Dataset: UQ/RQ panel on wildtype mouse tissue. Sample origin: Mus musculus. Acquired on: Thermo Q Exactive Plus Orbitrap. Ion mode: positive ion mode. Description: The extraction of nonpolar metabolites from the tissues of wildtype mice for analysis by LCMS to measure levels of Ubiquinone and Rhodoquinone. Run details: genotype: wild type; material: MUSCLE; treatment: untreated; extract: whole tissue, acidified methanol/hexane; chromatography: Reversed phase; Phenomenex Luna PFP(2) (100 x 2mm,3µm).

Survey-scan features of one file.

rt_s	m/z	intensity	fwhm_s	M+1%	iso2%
498	666.457	1.9e4	19	-	-
498	655.489	2.9e4	9	-	-
498	604.608	2.8e4	9	-	-
498	838.614	2.4e4	1	-	-
498	972.734	2.1e4	2	-	-
498	716.557	2.1e4	7	-	-
498	966.728	2.1e4	2	-	-
498	853.717	2.0e4	1	-	-
498	903.643	3.8e4	1	64	-
498	821.614	3.1e4	9	-	-
498	797.623	3.1e4	2	-	-
498	793.562	3.0e4	4	-	-
498	771.605	3.0e4	4	-	-
498	639.424	3.0e4	6	-	-
498	769.603	2.8e4	2	-	-
498	833.597	2.7e4	22	-	-
498	683.439	3.2e4	7	-	-
498	730.556	2.2e4	23	-	-
499	975.741	1.9e4	1	-	-
499	774.447	2.1e4	3	-	-
499	788.607	2.5e4	2	-	-
499	797.644	3.2e4	2	-	-
499	880.636	2.5e4	2	-	-
499	828.601	2.2e4	2	-	-
500	950.684	3.1e4	6	-	-
500	969.732	3.0e4	5	-	-
500	879.757	2.9e4	7	-	-
500	946.721	2.9e4	3	-	-
500	605.536	2.3e4	9	-	-
500	844.719	2.3e4	4	-	-
500	877.758	2.1e4	2	-	-
500	814.642	3.9e4	6	-	-
500	645.454	3.7e4	12	-	-
500	944.720	3.7e4	14	-	-
500	880.616	3.6e4	2	-	-
500	965.728	3.3e4	5	-	-
500	930.676	3.2e4	3	-	-
500	959.713	3.2e4	11	69	-
500	796.661	3.2e4	5	-	-
500	611.353	3.1e4	17	-	-
500	771.605	2.9e4	2	-	-
500	755.567	2.9e4	6	-	-
500	774.428	2.9e4	1	-	-
500	830.631	2.7e4	3	79	-
500	829.632	2.7e4	2	-	-
500	635.450	2.5e4	2	-	-
500	699.395	2.5e4	4	-	-
500	781.604	2.2e4	3	-	-
500	623.379	2.1e4	7	-	-
500	860.687	2.1e4	2	-	-
500	807.559	1.9e4	1	-	-
500	963.728	4.0e4	4	-	-
500	629.478	3.9e4	29	-	-
500	837.590	3.8e4	5	-	-
500	747.535	3.3e4	2	-	-
500	901.684	3.3e4	3	-	-
500	861.616	3.1e4	12	-	-
500	904.647	3.0e4	1	-	-
500	758.590	2.8e4	70	-	-
500	639.411	2.7e4	2	-	-
500	648.476	2.6e4	7	-	-
500	957.701	2.4e4	5	-	-
500	862.607	2.3e4	9	-	-
500	672.533	2.1e4	3	-	-
500	785.581	4.5e4	10	-	-
500	843.690	4.3e4	2	-	-
500	903.663	4.2e4	2	-	-
500	845.622	3.9e4	1	-	-
500	616.627	3.7e4	3	-	-
500	645.449	3.6e4	2	-	-
500	955.723	3.6e4	8	58	-
500	902.692	3.6e4	3	-	-
500	827.608	3.4e4	4	-	-
500	655.392	2.8e4	2	-	-
500	629.618	2.7e4	2	-	-
500	853.721	2.5e4	3	-	-
500	691.502	2.5e4	1	-	-
500	798.675	2.5e4	7	-	-
500	753.500	2.4e4	3	-	-
500	702.415	2.3e4	5	-	-
500	968.737	2.1e4	2	-	-
500	705.514	2.1e4	5	-	-
500	794.616	2.0e4	3	-	-
500	813.612	4.9e4	12	-	-
500	675.504	3.3e4	2	-	-
500	659.532	3.1e4	8	-	-
500	630.777	2.1e4	1	-	-
500	800.587	1.9e4	2	-	-
501	843.718	3.2e4	1	-	-
501	970.730	2.0e4	3	-	-
501	874.782	2.0e4	2	-	-
501	657.513	3.3e4	6	-	-
501	944.725	3.1e4	1	-	-
501	812.637	2.4e4	2	-	-
501	761.575	2.3e4	4	-	-
501	880.753	2.0e4	5	-	-
502	947.715	3.6e4	2	-	-
502	793.557	2.4e4	1	-	-
502	849.604	2.0e4	1	-	-
502	948.692	2.3e4	1	-	-
502	686.393	4.6e4	1	-	-
502	785.573	3.8e4	2	-	-
502	733.552	2.2e4	3	-	-
502	956.733	1.9e4	1	-	-
502	650.448	1.9e4	5	-	-
502	903.646	4.0e4	2	-	-
502	947.737	3.4e4	1	-	-
502	671.472	3.0e4	1	-	-
502	788.594	2.8e4	4	-	-
502	771.630	2.4e4	1	-	-
502	699.413	2.1e4	3	-	-
503	843.720	3.1e4	1	-	-
503	880.641	2.9e4	4	-	-
503	766.523	2.7e4	66	52	-
503	825.600	2.4e4	2	-	-
503	815.646	2.3e4	2	-	-
503	877.754	2.2e4	5	-	-
503	674.500	2.2e4	8	-	-
503	838.624	2.1e4	5	-	-
503	784.623	2.0e4	1	-	-
503	888.743	3.3e4	1	-	-
503	600.472	2.7e4	32	-	-
503	800.574	2.3e4	2	-	-
503	789.601	2.0e4	3	-	-
503	679.477	3.5e4	20	-	-
503	967.711	3.1e4	2	-	-
503	824.665	1.9e4	3	-	-
503	797.648	2.6e4	3	-	-
503	785.581	3.9e4	4	-	-
503	803.607	3.4e4	7	-	-
503	827.594	3.4e4	4	-	-
503	699.395	2.0e4	3	-	-
504	952.708	3.9e4	9	-	-
504	616.627	3.8e4	1	-	-
504	942.729	3.6e4	4	-	-
504	965.716	3.2e4	5	-	-
504	901.701	3.2e4	1	76	-
504	843.697	2.9e4	3	-	-
504	930.685	2.6e4	2	-	-
504	874.806	2.5e4	2	-	-
504	975.749	2.1e4	1	-	-
504	651.450	2.0e4	7	-	-
504	837.596	3.4e4	5	-	-
504	793.569	3.0e4	9	-	-
504	812.618	2.2e4	4	-	-
504	774.448	2.0e4	7	-	-
504	786.594	2.8e4	5	-	-
504	908.265	2.2e4	6	-	-
504	784.619	2.1e4	4	-	-
504	681.490	3.0e4	15	-	-
504	771.620	2.0e4	1	-	-
504	811.593	2.7e4	2	-	-
504	631.560	2.1e4	4	-	-
504	727.457	2.3e4	2	-	-
505	947.714	3.8e4	3	-	-
505	959.712	2.7e4	3	-	-
505	635.454	2.2e4	3	-	-
505	960.730	2.0e4	3	-	-
505	879.613	4.6e4	1	-	-
505	809.578	2.5e4	2	-	-
505	926.718	3.7e4	2	-	-
505	902.679	2.5e4	1	-	-
505	792.553	2.1e4	3	-	-
505	904.648	2.1e4	2	-	-
505	890.654	3.8e4	6	-	-
505	827.606	2.7e4	2	-	-
505	796.662	2.7e4	4	-	-
505	795.616	2.1e4	1	-	-
505	798.664	2.0e4	3	-	-
506	903.659	3.7e4	1	-	-
506	813.620	3.4e4	2	-	-
506	671.469	3.4e4	2	-	-
506	769.601	2.8e4	1	-	-
506	969.722	2.8e4	1	-	-
506	605.407	2.6e4	3	-	-
506	786.598	2.1e4	1	-	-
506	957.698	2.0e4	2	-	-
506	879.760	2.0e4	1	-	-
506	701.413	4.6e4	2	-	-
506	821.608	2.3e4	1	-	-
507	747.520	3.0e4	3	-	-
507	888.757	2.7e4	3	-	-
507	880.640	2.3e4	2	-	-
507	707.484	2.1e4	11	-	-
507	877.602	2.0e4	3	-	-
507	785.590	3.4e4	1	-	-
507	683.443	3.0e4	5	-	-
507	856.640	2.9e4	2	-	-
507	901.666	2.5e4	2	-	-
507	672.537	2.1e4	1	-	-
507	975.731	2.1e4	3	-	-
507	755.560	1.9e4	1	-	-
507	655.490	2.5e4	5	-	-
507	789.586	2.2e4	2	-	-
507	880.755	2.1e4	5	-	-
508	947.714	4.8e4	1	-	-
508	701.400	4.4e4	3	-	-
508	813.612	4.2e4	2	-	-
508	843.719	4.0e4	6	52	-
508	814.646	3.8e4	3	-	-
